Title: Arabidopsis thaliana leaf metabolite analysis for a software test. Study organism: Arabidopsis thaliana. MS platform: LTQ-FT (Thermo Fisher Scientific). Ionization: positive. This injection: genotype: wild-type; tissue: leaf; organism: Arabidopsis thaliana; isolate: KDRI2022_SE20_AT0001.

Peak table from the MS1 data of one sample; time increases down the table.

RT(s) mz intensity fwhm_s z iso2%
2044 656.365 7.2e4 12 - -
2044 1016.555 6.7e4 10 - -
2044 1021.537 5.7e4 10 1 -
2044 380.032 5.1e4 186 - -
2044 621.328 4.6e4 10 - -
2044 661.320 3.6e4 10 - -
2044 1016.508 3.3e4 10 1 -
2044 1094.613 2.8e4 14 - -
2044 519.254 1.9e4 10 - -
2044 1000.532 1.8e4 28 - -
2044 656.353 1.5e4 10 - -
2044 895.448 1.4e4 23 - -
2044 1052.603 1.2e4 37 1 -
2051 895.470 5.9e4 23 1 -
2051 935.463 3.9e4 21 1 -
2053 888.496 8.5e4 20 1 -
2053 432.238 8.1e4 11 - -
2053 853.459 7.2e4 20 - -
2053 709.380 5.6e4 11 1 -
2053 930.485 3.9e4 23 1 -
2053 749.372 3.5e4 11 - -
2053 888.476 2.0e4 20 - -
2053 873.439 1.9e4 9 - -
2053 691.405 1.4e4 20 - -
2056 249.206 5.9e4 11 - -
2056 404.203 5.7e4 13 - -
2056 790.380 4.8e4 9 1 -
2056 409.162 4.7e4 11 - -
2056 762.212 4.5e4 13 1 72
2056 387.180 4.4e4 11 - -
2056 893.452 4.0e4 18 1 -
2056 928.356 3.3e4 11 - -
2056 621.354 3.0e4 11 - -
2056 795.336 2.6e4 9 - -
2056 828.463 1.7e4 30 - -
2056 425.219 1.4e4 18 - -
2056 811.310 1.4e4 13 - -
2056 671.401 1.2e4 11 - -
2058 266.227 2.7e4 11 - -
2058 995.454 2.2e4 11 1 -
2058 853.439 1.6e4 16 - -
2058 827.443 1.3e4 18 - -
2060 509.272 5.2e4 9 - -
2060 906.507 4.2e4 20 1 -
2060 504.310 3.5e4 11 1 -
2060 487.291 3.3e4 11 - -
2060 469.280 2.5e4 9 - -
2060 911.462 1.6e4 16 - -
2060 775.463 1.5e4 16 - -
2062 1037.503 7.2e4 11 1 -
2062 811.484 7.1e4 18 1 -
2062 833.466 5.2e4 25 1 -
2062 853.495 5.0e4 11 1 -
2062 1039.536 4.5e4 9 - -
2062 1015.476 4.3e4 11 1 -
2062 828.493 3.7e4 22 1 -
2062 793.474 3.5e4 22 1 -
2062 854.462 3.5e4 18 - -
2062 294.264 3.0e4 13 - -
2062 516.289 2.5e4 9 - -
2062 1017.531 2.0e4 9 1 -
2062 677.390 1.8e4 18 - -
2062 527.244 1.7e4 28 - -
2065 527.753 2.7e4 11 - -
2065 694.401 2.4e4 9 - -
2065 1038.459 2.0e4 11 - -
2065 833.448 1.3e4 22 - -
2065 677.375 1.2e4 11 - -
2067 377.041 2.8e4 15 - -
2067 133.116 1.7e4 9 - -
2069 846.522 2.0e4 13 - -
2069 249.202 1.5e4 20 - -
2071 254.089 3.6e4 6 - -
2071 294.264 2.9e4 11 - -
2071 1102.700 1.3e4 41 - -
2074 774.427 2.7e4 14 - -
2078 527.251 6.4e4 12 2 -
2078 853.495 3.8e4 14 - -
2078 1099.497 2.1e4 10 - -
2078 505.146 1.6e4 10 - -
2078 126.541 1.5e4 12 - -
2078 224.186 1.4e4 20 - -
2078 1037.571 1.3e4 28 - -
2080 1034.582 9.0e4 12 1 -
2080 1037.503 8.8e4 12 1 -
2080 1037.457 4.6e4 14 1 -
2080 1015.476 4.0e4 12 1 -
2080 126.542 2.2e4 12 - -
2080 516.269 2.0e4 10 - -
2080 516.282 1.5e4 12 - -
2082 505.158 5.2e4 10 1 -
2082 1115.562 3.5e4 8 - -
2082 1110.576 3.3e4 14 - -
2082 126.543 2.0e4 12 - -
2082 853.477 1.3e4 24 - -
2084 1110.606 7.4e4 10 1 -
2088 266.233 9.6e4 25 - -
2088 469.348 1.4e4 89 - -
2090 948.519 2.1e4 14 1 -
2090 810.899 1.6e4 108 - -
2094 379.039 2.7e4 99 - -
2096 672.396 3.5e4 17 1 -
2096 677.351 3.3e4 19 1 -
2096 897.486 2.6e4 11 1 -
2096 972.554 2.5e4 10 - -
2096 932.500 1.9e4 11 - -
2096 937.477 1.9e4 11 - -
2096 716.422 1.8e4 17 1 -
2096 731.362 1.2e4 6 - -
2098 932.523 6.3e4 11 1 -
2098 1015.585 2.1e4 9 - -
2098 1032.613 1.9e4 13 1 -
2098 770.433 1.7e4 13 - -
2100 637.358 2.0e4 19 - -
2100 802.459 1.6e4 15 - -
2100 470.357 1.3e4 34 - -
2102 721.377 1.9e4 23 - -
2102 1305.662 1.7e4 20 - -
2102 611.287 1.3e4 21 - -
2104 845.510 6.0e4 24 1 -
2104 849.462 5.2e4 24 - -
2104 860.501 4.6e4 13 1 -
2104 865.457 3.3e4 13 1 -
2104 849.444 1.4e4 22 1 -
2104 860.483 1.3e4 13 - -
2106 844.488 2.8e4 24 - -
2106 1114.542 2.5e4 15 1 -
2106 1064.602 1.8e4 24 - -
2109 1114.575 8.7e4 15 1 25
2109 1304.658 2.7e4 17 - -
2109 793.399 2.0e4 7 - -
2109 844.457 1.7e4 26 - -
2111 518.325 5.0e4 13 - -
2111 377.042 3.4e4 70 - -
2111 788.444 2.9e4 9 - -
2111 249.206 2.1e4 11 - -
2111 376.028 1.7e4 50 - -
2111 518.317 1.5e4 9 - -
2113 831.434 6.4e4 11 - -
2113 809.451 5.5e4 13 1 -
2113 773.448 5.4e4 11 1 -
2113 791.458 4.0e4 13 1 -
2113 424.212 3.9e4 9 - -
2113 413.249 3.9e4 9 - -
2113 825.464 3.2e4 17 - -
2113 629.406 2.8e4 11 - -
2113 647.416 2.3e4 13 - -
2113 413.235 1.8e4 9 - -
2113 845.491 1.6e4 22 - -
2113 413.254 1.5e4 9 - -
2113 378.040 1.3e4 57 - -
2115 850.465 2.5e4 26 - -
2117 948.519 2.3e4 24 1 -
2117 760.448 2.0e4 51 - -
2117 540.947 1.9e4 43 - -
2117 843.494 1.7e4 20 - -
2120 610.274 1.5e4 102 - -
2122 1018.560 2.3e4 13 - -
2122 1001.534 1.8e4 9 - -
2122 1016.580 1.6e4 15 - -
2126 862.517 1.8e4 19 - -
2128 266.233 7.1e4 47 - -
2128 249.206 2.3e4 19 - -
2128 774.428 1.5e4 14 - -
2128 1118.692 1.4e4 111 - -
2130 726.406 1.9e4 21 1 -
2130 1039.547 1.8e4 10 - -
2132 1034.592 3.8e4 12 1 23
2132 876.497 1.9e4 12 - -
2132 1050.586 1.4e4 19 - -
2138 745.377 9.2e4 13 1 -
2138 723.396 6.2e4 13 1 -
2138 705.385 5.3e4 11 1 12
2138 740.407 3.8e4 13 1 -
2138 928.356 3.8e4 13 1 -
2138 745.362 2.0e4 11 - -
2138 723.381 1.6e4 11 - -
2140 249.206 2.2e4 17 - -
2140 1304.658 1.5e4 17 - -
2140 888.496 1.5e4 13 - -
2143 860.502 5.1e4 13 - -
2143 865.456 3.2e4 13 1 -
2143 540.947 1.7e4 11 - -
2143 637.359 1.2e4 15 - -
2145 599.400 3.5e4 17 - -
2145 747.393 3.2e4 15 1 -
2145 846.522 1.7e4 19 - -
2145 707.400 1.6e4 15 1 -
2145 599.385 1.3e4 13 - -
2145 860.483 1.2e4 13 - -
2147 518.325 4.1e4 11 - -
2147 788.443 4.1e4 11 - -
2147 1080.596 2.3e4 9 1 -
2147 793.399 1.7e4 9 - -
2149 1064.602 7.5e4 20 1 -
2149 972.555 4.5e4 11 1 -
2149 1069.558 2.6e4 18 1 -
2149 389.230 2.2e4 9 - -
2149 1064.573 2.0e4 15 1 -
2149 955.529 1.6e4 11 - -
